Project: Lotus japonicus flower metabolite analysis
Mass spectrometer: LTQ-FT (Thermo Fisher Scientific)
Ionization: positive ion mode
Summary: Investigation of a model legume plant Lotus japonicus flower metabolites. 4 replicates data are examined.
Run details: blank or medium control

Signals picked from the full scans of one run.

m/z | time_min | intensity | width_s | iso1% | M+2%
207.159 | 6.71 | 2.7e3 | 21 | - | -
224.185 | 6.78 | 3.0e3 | 19 | - | -
250.209 | 6.78 | 2.6e3 | 23 | - | -
391.284 | 6.80 | 6.0e3 | 214 | - | -
266.232 | 6.86 | 1.4e4 | 5 | - | -
266.232 | 6.92 | 1.4e4 | 7 | - | -
249.205 | 6.92 | 1.3e4 | 21 | - | -
268.104 | 7.06 | 4.5e3 | 7 | - | -
240.179 | 7.08 | 5.7e3 | 6 | - | -
295.267 | 7.08 | 3.4e3 | 10 | - | -
217.104 | 7.10 | 5.8e3 | 3 | - | -
258.100 | 7.10 | 4.5e3 | 6 | - | -
271.187 | 7.10 | 4.0e3 | 5 | - | -
332.119 | 7.11 | 2.2e4 | 4 | 18 | -
240.180 | 7.11 | 1.5e4 | 5 | - | -
223.063 | 7.11 | 7.5e3 | 5 | - | -
212.149 | 7.11 | 5.4e3 | 6 | - | -
217.104 | 7.13 | 9.9e3 | 4 | - | -
406.138 | 7.13 | 8.2e3 | 6 | - | -
480.157 | 7.13 | 6.9e3 | 7 | - | -
547.195 | 7.13 | 5.4e3 | 4 | - | -
554.175 | 7.13 | 3.2e3 | 9 | - | -
271.188 | 7.15 | 3.5e3 | 8 | - | -
437.174 | 7.23 | 2.9e3 | 6 | - | -
432.225 | 7.29 | 2.7e3 | 9 | - | -
267.235 | 7.29 | 2.4e3 | 16 | - | -
252.216 | 7.31 | 5.2e3 | 5 | - | -
249.205 | 7.36 | 1.6e4 | 25 | - | -
252.216 | 7.38 | 5.2e3 | 14 | - | -
294.263 | 7.49 | 1.5e4 | 38 | - | -
266.232 | 7.51 | 1.6e4 | 74 | - | -
239.148 | 7.51 | 4.1e3 | 4 | - | -
256.175 | 7.53 | 3.1e3 | 5 | - | -
256.175 | 7.58 | 4.8e3 | 4 | - | -
267.235 | 7.58 | 2.8e3 | 18 | - | -
285.210 | 7.58 | 2.7e3 | 9 | - | -
266.230 | 7.62 | 3.3e3 | 74 | - | -
224.185 | 7.62 | 2.9e3 | 4 | - | -
285.210 | 7.63 | 4.1e3 | 8 | - | -
252.216 | 7.65 | 4.2e3 | 15 | - | -
250.209 | 7.65 | 3.2e3 | 7 | - | -
295.267 | 7.65 | 2.9e3 | 16 | - | -
224.185 | 7.67 | 2.7e3 | 29 | - | -
476.251 | 7.70 | 3.0e3 | 21 | - | -
261.130 | 7.74 | 2.9e3 | 11 | - | -
284.206 | 7.79 | 2.9e4 | 34 | - | -
284.204 | 7.79 | 5.6e3 | 33 | - | -
224.185 | 7.79 | 3.3e3 | 18 | - | -
239.148 | 7.81 | 8.0e3 | 28 | - | -
285.210 | 7.85 | 3.6e3 | 17 | - | -
256.175 | 7.86 | 6.4e3 | 26 | - | -
249.206 | 7.97 | 1.2e4 | 18 | - | -
252.216 | 7.97 | 4.1e3 | 12 | - | -
224.185 | 8.05 | 2.8e3 | 9 | - | -
267.235 | 8.17 | 3.0e3 | 25 | - | -
294.263 | 8.23 | 2.2e4 | 48 | - | -
224.185 | 8.27 | 2.8e3 | 16 | - | -
249.205 | 8.31 | 1.2e4 | 9 | - | -
322.295 | 8.34 | 2.6e3 | 32 | - | -
684.203 | 8.36 | 2.4e3 | 17 | - | -
252.216 | 8.38 | 5.4e3 | 32 | - | -
267.236 | 8.38 | 2.7e3 | 9 | - | -
294.260 | 8.42 | 4.8e3 | 25 | - | -
294.263 | 8.44 | 2.3e4 | 11 | 21 | -
224.185 | 8.53 | 2.7e3 | 6 | - | -
252.216 | 8.59 | 5.8e3 | 4 | 14 | -
294.263 | 8.66 | 2.2e4 | 13 | - | -
284.206 | 8.72 | 7.7e3 | 8 | - | -
295.267 | 8.79 | 4.5e3 | 30 | - | -
249.205 | 8.85 | 1.3e4 | 62 | - | -
252.216 | 8.85 | 5.8e3 | 71 | - | -
322.295 | 8.87 | 3.0e3 | 13 | - | -
266.232 | 8.93 | 1.5e4 | 19 | 15 | -
224.185 | 8.97 | 3.0e3 | 13 | - | -
294.263 | 9.00 | 2.4e4 | 29 | - | -
436.342 | 9.02 | 7.9e3 | 608 | - | -
610.184 | 9.02 | 2.8e3 | 31 | - | -
266.232 | 9.18 | 1.2e4 | 17 | 16 | -
224.185 | 9.35 | 3.0e3 | 26 | - | -
249.205 | 9.45 | 1.1e4 | 14 | 16 | -
266.232 | 9.47 | 1.2e4 | 6 | - | -
266.232 | 9.53 | 1.2e4 | 14 | - | -
249.205 | 9.65 | 1.0e4 | 10 | 19 | -
295.267 | 9.78 | 3.3e3 | 6 | - | -
224.185 | 9.78 | 2.4e3 | 11 | - | -
252.216 | 9.83 | 4.8e3 | 21 | - | -
249.205 | 10.03 | 1.1e4 | 114 | - | -
252.216 | 10.17 | 5.2e3 | 23 | 14 | -
295.267 | 10.20 | 4.6e3 | 31 | - | -
295.267 | 10.37 | 3.0e3 | 7 | - | -
266.232 | 10.45 | 1.2e4 | 56 | - | -
224.185 | 10.68 | 3.0e3 | 24 | - | -
266.232 | 10.72 | 1.2e4 | 44 | 17 | -
252.216 | 10.92 | 4.9e3 | 51 | - | -
295.267 | 11.35 | 3.6e3 | 56 | - | -
252.216 | 11.41 | 4.7e3 | 11 | - | -
266.232 | 11.57 | 1.2e4 | 22 | - | -
252.216 | 12.04 | 4.7e3 | 38 | - | -
224.185 | 12.08 | 2.9e3 | 18 | - | -
294.263 | 12.20 | 1.9e4 | 43 | - | -
